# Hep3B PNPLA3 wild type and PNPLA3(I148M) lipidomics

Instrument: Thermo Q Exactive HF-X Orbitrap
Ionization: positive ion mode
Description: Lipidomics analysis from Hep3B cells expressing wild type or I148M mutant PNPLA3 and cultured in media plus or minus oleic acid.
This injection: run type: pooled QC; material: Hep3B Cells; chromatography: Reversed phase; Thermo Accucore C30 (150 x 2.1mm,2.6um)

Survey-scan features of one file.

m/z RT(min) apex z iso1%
341.305 11.34 1.9e6 - -
861.620 11.36 1.5e6 - -
1550.116 11.37 7.3e6 - -
758.634 11.37 7.2e6 - -
1507.083 11.37 2.2e6 - -
764.709 11.38 4.3e6 - -
1515.059 11.38 3.8e6 - -
752.502 11.38 3.8e6 - -
760.374 11.38 2.2e6 - -
765.727 11.38 2.2e6 - -
1558.088 11.38 2.1e6 1 94
1671.138 11.38 1.9e6 1 63
772.777 11.38 1.9e6 - -
1679.115 11.38 1.1e6 - -
653.550 11.40 4.1e6 1 65
750.535 11.40 3.1e6 - -
913.579 11.40 2.3e6 - -
850.559 11.40 2.0e6 1 59
758.950 11.40 1.5e6 1 51
736.586 11.40 1.0e6 - -
1522.087 11.40 9.5e5 - -
1551.120 11.41 6.7e6 1 55
930.606 11.41 5.8e6 1 56
214.405 11.41 2.4e6 - -
1593.167 11.41 1.5e6 - -
796.524 11.43 2.0e6 - -
1547.104 11.43 1.7e6 - -
771.514 11.43 1.3e6 - -
1509.079 11.44 2.1e6 1 43
1576.126 11.44 1.7e6 1 73
1520.092 11.44 9.7e5 1 97
1421.017 11.44 8.5e5 1 121
784.991 11.44 8.3e5 - -
1474.085 11.46 5.2e6 1 85
1568.162 11.46 4.1e6 1 75
1432.037 11.46 1.7e6 1 87
652.539 11.46 1.6e6 - -
1505.057 11.46 9.7e5 - -
723.510 11.47 5.4e6 1 47
719.596 11.47 2.6e6 - -
738.505 11.47 2.5e6 1 49
1533.104 11.47 1.5e6 1 132
282.279 11.47 1.3e6 - -
1501.101 11.49 4.8e6 1 57
797.529 11.49 1.5e6 - -
1448.064 11.49 1.4e6 1 119
784.650 11.50 2.5e6 - -
702.536 11.50 1.2e6 - -
863.562 11.50 1.2e6 - -
880.590 11.52 2.9e6 1 49
1458.053 11.52 2.1e6 1 94
822.540 11.52 1.6e6 - -
564.534 11.52 9.9e5 - -
657.529 11.52 6.9e5 - -
778.202 11.53 2.5e6 - -
792.061 11.53 1.2e6 - -
738.382 11.53 1.2e6 - -
726.794 11.53 1.2e6 - -
739.571 11.53 9.6e5 - -
699.604 11.53 8.7e5 - -
657.592 11.53 7.7e5 - -
791.046 11.55 2.8e6 - -
790.578 11.55 2.5e6 - -
1571.106 11.55 2.0e6 1 61
1528.126 11.55 1.5e6 - -
779.192 11.55 1.3e6 - -
1570.101 11.55 1.2e6 - -
1596.118 11.55 1.1e6 1 98
748.489 11.55 1.1e6 - -
736.659 11.55 1.1e6 - -
1506.062 11.55 7.7e5 - -
1554.071 11.56 4.0e6 1 138
834.528 11.56 3.2e6 1 49
1624.076 11.56 1.3e6 1 101
1531.070 11.56 1.2e6 1 77
864.571 11.56 1.1e6 - -
731.540 11.56 9.3e5 - -
659.512 11.56 7.2e5 - -
775.547 11.57 4.2e6 1 62
1484.067 11.57 3.5e6 1 99
765.524 11.57 2.4e6 - -
1578.071 11.57 1.4e6 1 77
731.604 11.57 1.3e6 - -
1504.053 11.57 1.1e6 - -
1587.085 11.57 9.3e5 - -
656.524 11.59 1.5e6 - -
828.623 11.59 1.4e6 - -
274.274 11.59 9.7e5 - -
846.600 11.60 3.2e6 1 51
1464.097 11.60 1.1e6 - -
1462.083 11.60 1.0e6 - -
705.526 11.60 8.3e5 - -
762.487 11.60 8.2e5 - -
749.574 11.60 7.7e5 - -
706.502 11.60 7.0e5 - -
860.541 11.62 1.5e6 - -
654.554 11.62 1.3e6 - -
666.659 11.62 8.5e5 - -
728.522 11.63 2.7e6 1 62
770.508 11.63 1.3e6 - -
